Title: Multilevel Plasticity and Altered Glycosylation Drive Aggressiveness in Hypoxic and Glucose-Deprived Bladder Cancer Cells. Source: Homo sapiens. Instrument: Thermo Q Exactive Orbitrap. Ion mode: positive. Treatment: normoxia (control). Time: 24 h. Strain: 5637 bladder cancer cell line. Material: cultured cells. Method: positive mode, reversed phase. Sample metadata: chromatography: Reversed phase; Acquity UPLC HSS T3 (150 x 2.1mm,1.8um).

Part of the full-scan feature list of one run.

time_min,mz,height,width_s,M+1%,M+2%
4.26,126.0242,8.8e4,88,-,-
4.26,379.0837,7.5e4,76,-,-
4.26,150.9511,7.3e4,19,-,-
4.26,528.4988,6.8e4,20,-,-
4.26,179.9855,6.8e4,6,-,-
4.26,109.0765,6.5e4,19,-,-
4.26,114.0987,6.2e4,19,-,-
4.28,82.0658,1.9e5,423,-,-
4.28,155.0011,1.8e5,31,-,-
4.28,110.0604,9.2e4,398,-,-
4.28,98.5387,7.8e4,91,-,-
4.30,133.1013,3.4e5,65,-,-
4.30,183.9855,1.8e5,235,-,-
4.30,113.9601,1.6e5,97,-,-
4.30,154.9404,1.3e5,7,-,-
4.30,302.9138,6.5e4,16,-,-
4.32,136.0318,2.1e5,25,-,-
4.32,162.9737,1.2e5,293,-,-
4.34,136.0124,2.6e5,34,-,-
4.34,136.0642,2.4e5,70,-,-
4.34,132.5366,1.7e5,199,-,-
4.34,191.1039,1.0e5,24,-,-
4.34,249.1847,8.6e4,77,-,-
4.34,167.0703,6.7e4,9,-,-
4.34,229.8929,6.6e4,11,-,-
4.34,101.0795,6.3e4,12,-,-
4.36,174.0918,1.7e5,324,-,-
4.36,154.9844,1.3e5,6,-,-
4.36,537.1656,9.4e4,26,-,-
4.36,131.0858,7.9e4,30,-,-
4.36,206.1904,7.4e4,9,-,-
4.36,141.1273,7.2e4,19,-,-
4.36,309.9481,7.1e4,15,-,-
4.39,151.1118,3.2e5,320,-,-
4.39,339.1365,3.1e5,7,-,-
4.39,266.1724,1.8e5,7,-,-
4.39,323.1640,1.4e5,7,-,-
4.39,181.1587,8.9e4,6,-,-
4.39,202.1018,6.7e4,34,-,-
4.41,113.9702,2.3e5,30,-,-
4.41,136.0162,2.3e5,57,-,-
4.41,180.1747,1.2e5,5,-,-
4.41,110.0267,1.0e5,31,-,-
4.41,182.9768,8.5e4,73,-,-
4.41,102.0399,7.2e4,22,-,-
4.43,135.9788,2.5e5,66,-,-
4.43,154.9386,1.6e5,29,-,-
4.43,167.9820,8.3e4,145,-,-
4.43,109.0846,7.1e4,10,-,-
4.43,114.0591,6.9e4,6,-,-
4.45,268.0630,1.4e5,6,-,-
4.45,108.0448,9.3e4,192,-,-
4.45,142.9942,8.6e4,21,-,-
4.45,98.4864,6.7e4,6,-,-
4.47,129.1105,1.2e5,458,-,-
4.47,83.0395,1.0e5,55,-,-
4.47,156.1383,1.0e5,106,-,-
4.47,182.9193,8.3e4,11,-,-
4.47,179.0719,7.5e4,37,-,-
4.47,149.1173,7.2e4,17,-,-
4.47,213.9830,6.9e4,31,-,-
4.49,170.1176,1.7e5,12,-,-
4.49,108.0009,1.1e5,228,-,-
4.49,177.0911,1.1e5,212,-,-
4.49,105.0339,7.3e4,19,-,-
4.51,170.9851,2.6e5,223,-,-
4.51,136.0288,1.5e5,41,-,-
4.51,326.9205,1.2e5,163,-,-
4.51,156.0106,1.1e5,276,-,-
4.51,117.0060,9.1e4,37,-,-
4.51,143.0454,8.1e4,45,-,-
4.51,193.1588,7.8e4,59,-,-
4.53,136.0757,1.8e5,445,-,-
4.53,113.9974,1.5e5,9,-,-
4.53,128.5140,1.3e5,164,-,-
4.53,136.0384,1.1e5,14,-,-
4.53,192.1748,1.1e5,7,-,-
4.53,213.1486,8.4e4,7,-,-
4.53,230.1751,8.2e4,6,-,-
4.53,136.0048,7.9e4,24,-,-
4.53,113.9768,7.9e4,10,-,-
4.53,189.1103,7.5e4,7,-,-
4.53,134.0967,7.4e4,42,-,-
4.53,140.0213,6.7e4,20,-,-
4.53,225.1096,6.3e4,9,-,-
4.53,138.0913,5.9e4,6,-,-
4.55,190.1263,9.7e4,7,-,-
4.55,162.0995,7.8e4,7,-,-
4.57,195.1380,2.1e5,15,-,-
4.57,127.9803,8.7e4,37,-,-
4.57,298.9252,8.2e4,62,-,-
4.59,169.1224,3.6e5,20,-,-
4.59,140.0019,2.8e5,388,-,-
4.59,214.1802,1.6e5,15,-,-
4.59,183.1380,8.5e4,52,-,-
4.59,127.9824,7.3e4,14,-,-
4.59,167.9820,7.0e4,16,-,-
4.59,445.1200,6.4e4,20,-,-
4.59,247.2056,5.6e4,16,-,-
4.61,277.1281,2.7e5,6,-,-
4.61,136.0642,2.5e5,12,-,-
4.61,155.0412,1.7e5,31,-,-
4.61,299.1101,1.6e5,6,-,-
4.61,269.9211,1.3e5,225,-,-
4.61,143.0854,1.0e5,25,-,-
4.61,157.0495,9.4e4,5,-,-
4.61,236.1620,8.9e4,7,-,-
4.61,168.9804,8.8e4,65,-,-
4.61,183.0514,8.7e4,44,-,-
4.61,149.0296,8.2e4,12,-,-
4.61,110.1049,7.9e4,42,-,-
4.61,125.9913,7.8e4,44,-,-
4.61,149.0599,7.1e4,14,-,-
4.61,156.9943,7.1e4,22,-,-
4.61,163.4909,7.0e4,10,-,-
4.61,140.1150,6.7e4,10,-,-
4.64,161.0502,2.1e5,162,-,-
4.64,166.0226,1.4e5,76,-,-
4.64,130.0434,7.7e4,77,-,-
4.64,114.1242,7.1e4,24,-,-
4.64,255.0433,6.9e4,12,-,-
4.66,317.1148,3.6e5,178,-,-
4.68,97.9693,3.4e5,317,-,-
4.68,200.0830,1.0e5,121,-,-
4.68,281.0946,9.2e4,67,-,-
4.68,137.0001,9.1e4,57,-,-
4.70,288.9065,6.1e4,15,-,-
4.72,251.1253,1.3e5,20,-,-
4.74,271.2743,9.8e4,5,-,-
4.74,295.9685,7.5e4,7,-,-
4.74,176.0318,6.9e4,9,-,-
4.74,91.0250,6.2e4,7,-,-
4.76,110.0513,1.2e5,245,-,-
4.76,166.9908,1.0e5,276,-,-
4.76,272.9196,9.7e4,169,-,-
4.76,170.1539,9.0e4,40,-,-
4.76,610.1830,8.5e4,26,-,-
4.76,91.0548,8.2e4,15,-,-
4.76,172.9772,8.2e4,37,-,-
4.76,99.0445,7.7e4,16,-,-
4.76,98.5387,7.4e4,24,-,-
4.76,401.8742,7.4e4,46,-,-
4.76,181.1587,7.0e4,37,-,-
4.76,104.0091,6.2e4,26,-,-
4.78,167.0705,6.9e4,7,-,-
4.80,329.9329,1.1e5,123,-,-
4.80,125.9803,7.5e4,27,-,-
4.80,109.0846,6.8e4,11,-,-
4.82,168.0254,1.3e5,414,-,-
4.82,154.9402,1.2e5,18,-,-
4.82,285.2900,1.1e5,7,-,-
4.82,90.0920,1.0e5,201,-,-
4.82,74.5313,9.1e4,65,-,-
4.82,225.0292,8.4e4,69,-,-
4.82,154.1227,6.4e4,17,-,-
4.84,327.9182,2.8e5,253,-,-
4.84,164.1264,7.2e4,7,-,-
4.84,189.1105,7.1e4,24,-,-
4.84,162.0995,6.8e4,11,-,-
4.86,180.0269,8.0e4,32,-,-
4.86,102.0619,7.2e4,26,-,-
4.86,127.0469,6.8e4,16,-,-
4.88,90.0090,3.5e5,52,-,-
4.88,136.0298,2.0e5,25,-,-
4.88,296.9648,1.5e5,214,-,-
4.88,113.9601,1.5e5,37,-,-
4.88,290.2688,1.4e5,7,-,-
4.88,110.0259,8.2e4,17,-,-
4.88,117.9598,7.9e4,14,-,-
4.88,102.0071,7.5e4,19,-,-
4.91,82.0229,3.3e5,335,-,-
4.91,362.3263,2.7e5,10,-,-
4.91,186.2217,1.1e5,10,-,-
4.91,178.9460,1.0e5,117,-,-
4.91,249.9386,8.9e4,91,-,-
4.91,105.0339,8.2e4,37,-,-
4.91,528.4987,7.6e4,17,-,-
4.91,289.9268,7.4e4,40,-,-
4.91,192.9764,7.2e4,7,-,-
4.93,196.0041,8.6e4,10,-,-
4.93,261.1096,8.2e4,10,-,-
4.93,142.9943,7.1e4,17,-,-
4.93,131.0858,6.9e4,22,-,-
4.95,109.9897,1.2e5,238,-,-
4.95,125.9489,8.6e4,47,-,-
4.95,126.0055,7.9e4,22,-,-
4.95,190.1590,7.7e4,25,-,-
4.95,125.9912,7.0e4,19,-,-
4.97,135.9793,2.4e5,20,-,-
4.97,199.1805,2.2e5,10,-,-
4.97,113.9319,1.7e5,88,-,-
4.97,167.1430,1.1e5,133,-,-
4.97,182.9196,8.1e4,29,-,-
4.97,190.9443,7.8e4,7,-,-
4.97,127.9825,7.6e4,7,-,-
4.97,150.9511,7.1e4,12,-,-
4.97,114.0591,6.6e4,6,-,-
4.99,243.9216,1.5e5,253,-,-
4.99,146.0386,9.0e4,37,-,-
5.01,267.0790,1.7e5,7,-,-
5.01,153.9984,7.3e4,19,-,-
5.01,225.1095,5.8e4,9,-,-
5.03,148.9771,2.1e5,40,-,-
5.03,115.9644,1.7e5,65,-,-
5.03,113.9966,1.6e5,44,-,-
5.03,83.5177,1.4e5,302,-,-
5.03,136.0382,1.2e5,45,-,-
5.03,233.9666,9.4e4,145,-,-
5.05,295.9683,8.6e4,11,-,-
5.05,165.0510,8.0e4,85,-,-
5.05,179.9856,6.9e4,49,-,-
5.05,610.1831,6.6e4,15,-,-
5.05,103.0951,5.9e4,12,-,-
5.07,98.5161,8.4e4,6,-,-
5.07,167.9820,8.3e4,26,-,-
5.09,171.0056,1.9e5,300,-,-
5.09,288.2895,1.0e5,12,-,-
5.09,190.1226,9.8e4,174,-,-
5.09,302.9139,8.5e4,39,-,-
5.09,170.1539,8.4e4,69,-,-
5.09,99.0445,8.4e4,77,-,-
5.09,213.9830,8.4e4,21,-,-
5.09,179.0719,7.7e4,39,-,-
5.09,537.1660,7.7e4,37,-,-
5.09,413.2658,6.8e4,20,-,-
5.09,154.1226,6.5e4,12,-,-
5.11,135.9804,2.1e5,11,-,-
5.11,195.9936,1.6e5,286,-,-
5.11,302.1443,1.5e5,131,-,-
5.11,113.9599,1.2e5,97,-,-
5.11,285.1671,1.2e5,166,-,-
5.11,185.1537,1.1e5,409,-,-
5.11,140.4883,9.6e4,14,-,-
5.11,215.1252,9.4e4,51,-,-
5.11,101.9848,8.7e4,255,-,-
5.11,179.1180,8.0e4,39,-,-
5.11,134.0967,7.7e4,16,-,-
5.11,302.2689,7.4e4,7,-,-
5.11,206.1175,6.7e4,17,-,-
5.13,417.8463,1.4e5,162,-,-
5.13,146.9614,7.5e4,9,-,-
5.13,138.0912,6.9e4,10,-,-
5.15,136.0643,2.4e5,37,-,-
5.15,136.0161,2.0e5,29,-,-
5.15,181.0285,1.9e5,306,-,-
5.15,100.0148,1.7e5,187,-,-
5.15,155.0417,1.6e5,30,-,-
5.15,224.0117,1.6e5,224,-,-
5.15,155.0011,1.5e5,27,-,-
5.15,154.9838,1.4e5,142,-,-
5.15,110.0266,9.7e4,21,-,-
5.15,117.0913,9.4e4,64,-,-
5.15,90.0749,7.3e4,58,-,-
5.15,91.0548,6.9e4,26,-,-
5.15,125.9945,6.2e4,7,-,-
5.15,182.9993,6.0e4,11,-,-
5.17,136.0305,2.3e5,26,-,-
5.17,191.9776,9.4e4,90,-,-
5.17,102.0621,6.7e4,11,-,-
5.17,164.1265,6.5e4,14,-,-
5.20,119.0495,1.7e5,34,-,-
5.20,219.9725,1.4e5,127,-,-
5.20,256.2634,1.1e5,9,-,-
5.20,197.1537,1.1e5,281,-,-
5.20,110.0160,8.5e4,55,-,-
5.20,379.0836,8.0e4,16,-,-
5.20,114.1243,6.6e4,10,-,-
5.22,99.5128,1.1e5,11,-,-
5.22,237.1847,9.3e4,34,-,-
5.22,117.0060,8.5e4,32,-,-
5.22,141.1273,6.7e4,10,-,-
5.22,205.1589,6.2e4,17,-,-
5.24,196.0169,3.4e5,243,-,-
5.24,240.0995,1.2e5,6,-,-
5.24,179.1431,7.1e4,22,-,-
5.24,109.0111,7.0e4,7,-,-
5.24,110.0165,6.4e4,7,-,-
5.26,193.1588,1.7e5,17,-,-
5.26,190.9793,1.1e5,312,-,-
5.26,211.1692,9.5e4,34,-,-
5.26,196.0040,7.1e4,20,-,-
5.28,266.1515,1.9e5,16,-,-
5.28,136.0311,1.6e5,10,-,-
5.28,154.9848,1.1e5,31,-,-
5.28,138.0279,1.0e5,205,-,-
5.28,103.0323,8.2e4,16,-,-
5.28,175.1481,6.7e4,6,-,-
5.30,299.9229,1.5e5,136,-,-
5.30,113.9607,1.0e5,72,-,-
5.30,141.0368,1.0e5,433,-,-
5.30,197.0372,1.0e5,247,-,-
5.30,171.9594,9.4e4,198,-,-
5.30,168.1244,9.1e4,96,-,-
5.30,129.1274,9.0e4,50,-,-
5.30,83.0395,8.8e4,15,-,-
5.30,97.5343,6.8e4,5,-,-
5.30,117.9598,6.3e4,12,-,-
5.32,242.2841,2.1e5,10,-,-
5.32,98.5157,9.9e4,28,-,-
5.32,302.9138,8.7e4,9,-,-
5.32,158.9861,7.8e4,56,-,-
5.32,159.1168,7.7e4,14,-,-
5.32,189.1104,6.8e4,17,-,-
5.32,102.0394,6.8e4,19,-,-
5.32,162.0995,6.7e4,25,-,-
5.34,214.2529,1.6e5,10,-,-
5.36,181.1223,1.7e5,16,-,-
5.36,239.1641,1.4e5,9,-,-
5.36,157.0834,1.2e5,158,-,-
5.36,141.9647,9.0e4,9,-,-
5.36,134.0967,6.4e4,5,-,-
5.36,114.0962,6.1e4,13,-,-
5.38,156.1384,8.6e4,9,-,-
5.38,108.0448,8.5e4,200,-,-
5.38,610.1830,8.1e4,13,-,-
5.38,114.0593,6.3e4,13,-,-
5.38,295.9684,6.2e4,9,-,-
5.42,247.6017,3.5e5,9,-,-
5.42,288.6282,3.5e5,8,22,-
5.42,85.0848,3.2e5,484,-,-
5.42,466.7386,3.0e5,6,-,-
5.42,248.6210,2.8e5,9,-,-
5.42,302.1037,2.5e5,10,-,-
5.42,451.2619,2.5e5,6,53,-
5.42,446.2854,2.3e5,5,-,-
5.42,478.2334,2.2e5,5,-,-
5.42,348.5456,2.1e5,11,-,-
5.42,539.2056,1.9e5,10,-,-
5.42,686.8707,1.7e5,5,-,-
5.42,269.6052,1.6e5,10,-,-
5.42,184.0732,1.5e5,13,-,-
5.42,493.6986,1.4e5,5,-,-
5.42,312.0293,1.3e5,9,-,-
5.42,280.6421,1.3e5,9,-,-
5.42,294.1164,1.2e5,6,-,-
5.42,452.2554,1.2e5,6,-,-
5.42,550.2331,1.1e5,5,-,-
5.42,289.0795,1.1e5,9,-,-
5.42,241.6121,1.1e5,8,-,-
5.42,272.6534,1.0e5,9,-,-
5.42,247.1033,7.3e4,8,-,-
5.45,281.5919,3.6e5,10,25,-
5.45,317.5790,2.4e5,11,-,-
5.45,261.1454,2.3e5,9,-,-
5.45,324.4759,1.7e5,8,-,-
5.45,309.5926,1.7e5,10,-,-
5.45,269.1340,1.5e5,6,-,-
5.45,624.1532,1.2e5,8,-,-
5.45,508.2523,1.2e5,10,-,-
5.45,440.5249,1.1e5,6,-,-
5.45,229.0683,1.0e5,10,-,-
5.45,183.1743,9.9e4,10,-,-
5.45,317.0801,8.8e4,9,-,-
5.45,557.1916,7.6e4,8,-,-
5.49,136.0644,2.4e5,18,-,-
5.51,272.2219,1.3e5,9,-,-
5.51,254.2114,1.3e5,8,-,-
5.51,77.9994,9.2e4,40,-,-
5.51,149.1173,6.9e4,10,-,-
5.55,207.1744,1.9e5,16,-,-
5.55,223.1692,1.2e5,80,-,-
5.57,135.9801,2.3e5,37,-,-
5.57,221.0169,6.8e4,6,-,-
5.57,179.1431,6.5e4,24,-,-
5.57,159.1168,6.1e4,13,-,-
5.59,299.9130,9.4e4,52,-,-
5.59,125.9487,8.3e4,137,-,-
5.59,127.9822,8.2e4,10,-,-
5.59,115.9578,7.1e4,23,-,-
5.59,182.9193,6.8e4,28,-,-
5.59,128.9713,6.4e4,10,-,-
5.61,115.9643,1.6e5,14,-,-
5.61,249.9388,8.2e4,27,-,-
5.61,143.0490,7.6e4,70,-,-
5.61,211.1693,6.8e4,9,-,-
5.61,153.9984,6.5e4,23,-,-
5.61,154.1227,6.5e4,10,-,-
5.61,206.1175,6.4e4,18,-,-
5.63,266.2325,2.5e5,10,-,-
5.63,117.0913,1.3e5,27,-,-
5.63,287.1617,1.0e5,9,-,-
5.63,163.9907,9.1e4,94,-,-
5.63,205.9718,9.1e4,33,-,-
5.63,258.8969,8.3e4,61,-,-
5.63,112.9563,8.2e4,23,-,-
5.63,109.0765,7.0e4,13,-,-
5.63,82.0198,6.9e4,8,-,-
5.63,318.1182,6.6e4,5,-,-
5.66,115.1121,2.2e5,10,-,-
5.66,255.1580,9.6e4,11,-,-
5.66,225.1095,8.6e4,62,-,-
5.66,215.9934,8.3e4,25,-,-
5.66,74.0330,7.4e4,5,-,-
5.66,141.9647,7.2e4,42,-,-
5.66,321.8988,6.0e4,8,-,-
5.68,154.4858,1.0e5,172,-,-
5.68,285.8939,9.8e4,61,-,-
5.68,192.9764,6.2e4,14,-,-
5.70,317.1149,3.6e5,63,-,-
5.70,79.0188,8.8e4,34,-,-
